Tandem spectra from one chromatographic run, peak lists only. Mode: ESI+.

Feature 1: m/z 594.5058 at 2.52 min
594.511 (46), 577.472 (280), 576.473 (91), 559.473 (999), 541.463 (105), 523.456 (179), 456.997 (20), 449.387 (20), 449.361 (30), 425.365 (29), 391.339 (38), 305.239 (50), 279.237 (40)

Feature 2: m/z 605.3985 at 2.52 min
605.404 (999), 411.054 (36), 411.030 (22), 340.224 (76), 339.240 (7), 339.221 (33), 323.223 (79), 323.203 (19), 322.214 (157), 321.213 (182), 217.020 (11), 217.009 (29)

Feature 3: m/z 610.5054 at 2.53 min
610.502 (296), 593.481 (784), 575.463 (999), 557.451 (315), 539.446 (83), 529.466 (40), 521.429 (48), 506.355 (47), 475.374 (23), 461.369 (63), 425.341 (59), 419.366 (80), 416.219 (60), 403.354 (159), 401.338 (26), 391.359 (24), 389.347 (82), 355.069 (95), 328.234 (125), 327.226 (103), 297.244 (54), 295.227 (104), 281.054 (39), 279.235 (307), 277.216 (111), 263.229 (32), 195.037 (39), 184.070 (71), 173.130 (24), 121.100 (28)

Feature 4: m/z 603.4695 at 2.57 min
603.465 (790), 339.220 (315), 321.210 (999), 320.200 (24)

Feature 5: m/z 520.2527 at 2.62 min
520.259 (265), 503.230 (999), 447.169 (33), 433.152 (428), 377.091 (925), 321.028 (319), 184.074 (20), 147.020 (71)

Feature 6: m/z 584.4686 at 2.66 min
584.472 (114), 567.446 (22), 567.365 (25), 371.229 (26), 220.178 (780), 219.175 (999), 203.144 (24), 163.113 (21)

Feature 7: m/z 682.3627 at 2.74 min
682.363 (999), 680.168 (7), 637.303 (194), 581.242 (102), 525.181 (20), 393.087 (5)

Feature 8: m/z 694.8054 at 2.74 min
694.803 (665), 686.323 (133), 686.299 (285), 686.278 (93), 677.409 (153), 665.283 (69), 656.285 (352), 654.326 (27), 654.181 (27), 637.303 (999), 635.453 (27), 634.461 (144), 581.269 (56), 581.238 (273), 581.220 (120), 579.564 (51), 579.524 (240), 525.191 (29), 525.177 (61), 393.082 (95), 59.064 (162)

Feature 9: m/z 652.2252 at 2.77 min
635.341 (39), 635.290 (999), 635.269 (163), 635.241 (151), 579.216 (56), 184.071 (74)

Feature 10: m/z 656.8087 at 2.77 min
656.810 (36), 654.328 (21), 639.311 (999), 638.307 (28), 637.304 (155), 583.248 (365), 582.245 (96), 581.239 (53), 527.186 (82), 526.185 (40)

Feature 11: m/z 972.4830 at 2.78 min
972.482 (208), 654.330 (249), 637.305 (999), 581.242 (151)

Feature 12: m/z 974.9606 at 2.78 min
974.967 (598), 659.286 (559), 657.359 (21), 656.339 (87), 655.329 (84), 654.334 (165), 654.305 (20), 641.317 (42), 640.308 (129), 639.314 (289), 638.307 (360), 637.304 (999), 583.244 (31), 582.241 (82), 581.241 (207), 526.185 (20)

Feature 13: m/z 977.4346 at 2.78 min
977.435 (999), 696.369 (22), 695.357 (79), 662.286 (33), 660.301 (84), 659.283 (974), 655.344 (55), 640.327 (32), 639.303 (54), 638.325 (32), 638.305 (22), 637.307 (97), 581.229 (41)

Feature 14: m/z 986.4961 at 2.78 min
986.487 (478), 682.367 (625), 677.248 (46), 676.237 (28), 675.256 (55), 660.306 (36), 660.283 (45), 659.293 (150), 659.273 (32), 654.331 (164), 654.311 (36), 639.305 (63), 637.305 (999), 581.244 (215)

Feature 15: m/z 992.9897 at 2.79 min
992.992 (98), 695.357 (813), 682.345 (26), 662.286 (43), 661.306 (52), 660.312 (26), 654.334 (256), 638.316 (59), 637.348 (28), 637.302 (999), 581.262 (40), 581.244 (125), 354.341 (73), 59.062 (45)

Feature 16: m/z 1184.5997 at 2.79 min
1184.597 (405), 654.330 (39), 637.304 (128), 548.301 (76), 531.274 (999), 411.179 (23), 397.201 (47), 119.085 (22)

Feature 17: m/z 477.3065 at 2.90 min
477.308 (999), 460.346 (58), 460.270 (46), 460.193 (35), 459.383 (46), 442.336 (45), 441.376 (79), 441.320 (11), 423.356 (33), 417.244 (44), 417.169 (44), 417.128 (49), 417.059 (22), 417.036 (22), 416.956 (110), 375.331 (31), 373.011 (31), 372.976 (21), 321.206 (10), 314.987 (19), 196.041 (98), 195.035 (319), 184.068 (22), 116.968 (102), 95.084 (21), 59.063 (308)

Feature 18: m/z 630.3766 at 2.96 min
630.378 (999), 531.274 (577), 411.176 (44), 397.203 (60), 263.126 (52), 133.066 (26), 119.085 (92), 100.112 (152), 83.085 (13)

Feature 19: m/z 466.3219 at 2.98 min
449.386 (53), 448.322 (421), 431.355 (95), 431.093 (24), 423.293 (26), 403.352 (69), 392.289 (120), 312.328 (463), 294.317 (999), 272.259 (26), 155.010 (45)

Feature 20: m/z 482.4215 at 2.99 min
465.491 (87), 465.380 (738), 465.326 (33), 465.140 (22), 464.294 (43), 447.383 (138), 447.361 (21), 429.367 (31), 422.098 (21), 419.387 (263), 373.099 (29), 357.070 (38), 341.313 (84), 299.095 (26), 285.225 (34), 283.715 (25), 283.176 (999), 283.048 (59), 282.060 (25), 281.054 (38), 268.999 (25), 256.967 (40), 225.062 (38), 225.053 (38), 221.141 (22), 207.031 (22), 195.125 (60), 195.040 (63), 177.112 (70), 133.087 (197), 104.111 (21), 89.063 (121)

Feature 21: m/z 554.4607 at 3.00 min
554.462 (250), 552.504 (22), 537.446 (51), 537.143 (80), 519.141 (37), 445.122 (30), 429.086 (24), 420.187 (76), 419.181 (38), 371.102 (999), 355.071 (748), 341.022 (33), 327.202 (40), 299.062 (54), 297.083 (64), 285.012 (48), 281.051 (233), 268.976 (29), 266.998 (180), 225.044 (50), 223.065 (295), 207.032 (102), 73.048 (29)

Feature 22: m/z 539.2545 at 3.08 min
539.255 (999), 522.436 (24), 522.427 (73), 522.412 (26), 521.433 (42), 521.385 (24), 521.359 (24), 483.224 (23), 483.196 (84), 483.176 (39), 483.150 (16), 479.212 (31), 405.212 (14), 392.984 (12), 357.058 (42), 253.120 (17), 231.077 (67), 185.077 (88), 184.075 (192), 175.016 (69), 159.081 (301), 145.065 (15), 141.072 (22), 131.089 (37), 131.050 (19), 129.073 (16), 125.001 (12), 117.072 (27), 107.049 (47), 104.110 (48)

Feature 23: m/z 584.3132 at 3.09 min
584.317 (999), 567.449 (68), 549.442 (76), 539.256 (910), 521.138 (19), 483.191 (201), 390.065 (24), 373.097 (145), 372.107 (69), 371.226 (96), 371.102 (78), 253.125 (19), 231.074 (56), 195.038 (45), 177.110 (49), 175.007 (28), 159.082 (277), 133.070 (19), 131.092 (55), 107.050 (41), 101.060 (20)

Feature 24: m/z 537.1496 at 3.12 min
481.155 (999), 432.972 (57), 417.143 (225), 371.122 (213), 371.104 (638), 355.068 (312), 282.055 (324), 281.052 (278), 274.996 (46), 229.025 (167), 215.080 (121), 211.021 (521), 195.032 (463), 184.074 (37), 148.065 (134), 104.106 (225)

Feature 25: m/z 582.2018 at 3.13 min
582.207 (999), 565.234 (15), 524.362 (34), 492.824 (19), 371.106 (143), 355.066 (8), 321.277 (15), 266.996 (32), 197.041 (51), 196.042 (101), 195.036 (213), 116.970 (14), 116.964 (12)

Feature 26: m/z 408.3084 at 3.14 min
408.310 (898), 406.295 (315), 391.342 (81), 362.301 (210), 266.173 (276), 250.178 (999), 249.227 (23), 249.181 (37), 248.164 (77), 236.171 (33), 224.745 (21), 222.181 (75), 221.175 (604), 220.168 (141), 206.153 (84), 192.135 (97), 178.118 (61), 164.104 (50), 150.088 (28), 149.024 (50), 137.078 (21), 94.029 (55), 81.020 (87)

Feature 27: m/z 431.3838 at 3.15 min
431.387 (999), 386.346 (33), 312.301 (57), 312.285 (15), 311.290 (37), 244.255 (33), 244.187 (205), 237.100 (49), 237.082 (249), 228.194 (75), 227.181 (48), 226.185 (6), 211.175 (12), 209.187 (18), 209.172 (12), 209.153 (24), 208.169 (47), 199.191 (27), 198.188 (36), 195.034 (165), 193.159 (91), 184.165 (23), 175.150 (33), 173.131 (82), 173.119 (17), 163.143 (32), 149.136 (5), 133.104 (15), 116.966 (27), 111.122 (9), 99.084 (17), 95.085 (39), 69.067 (10)

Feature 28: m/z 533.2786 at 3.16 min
533.278 (999), 515.434 (21), 413.183 (43), 399.204 (40), 398.213 (46), 398.199 (12), 309.121 (16), 265.135 (38), 264.131 (51), 263.131 (25), 262.118 (10), 236.147 (9), 137.088 (14), 135.076 (28), 134.064 (25), 133.070 (25), 133.064 (15), 133.058 (12), 121.095 (27), 120.088 (149), 119.085 (251), 111.045 (15)

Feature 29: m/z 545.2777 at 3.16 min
545.278 (434), 435.171 (999), 379.108 (106), 229.003 (330), 183.043 (130), 165.032 (39)

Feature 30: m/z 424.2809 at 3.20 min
424.278 (999), 407.338 (367), 383.254 (102), 378.277 (135), 341.248 (96), 341.232 (160), 323.233 (514), 266.155 (198), 239.151 (188), 239.143 (80), 237.149 (320), 195.042 (24), 149.025 (106), 133.085 (20)

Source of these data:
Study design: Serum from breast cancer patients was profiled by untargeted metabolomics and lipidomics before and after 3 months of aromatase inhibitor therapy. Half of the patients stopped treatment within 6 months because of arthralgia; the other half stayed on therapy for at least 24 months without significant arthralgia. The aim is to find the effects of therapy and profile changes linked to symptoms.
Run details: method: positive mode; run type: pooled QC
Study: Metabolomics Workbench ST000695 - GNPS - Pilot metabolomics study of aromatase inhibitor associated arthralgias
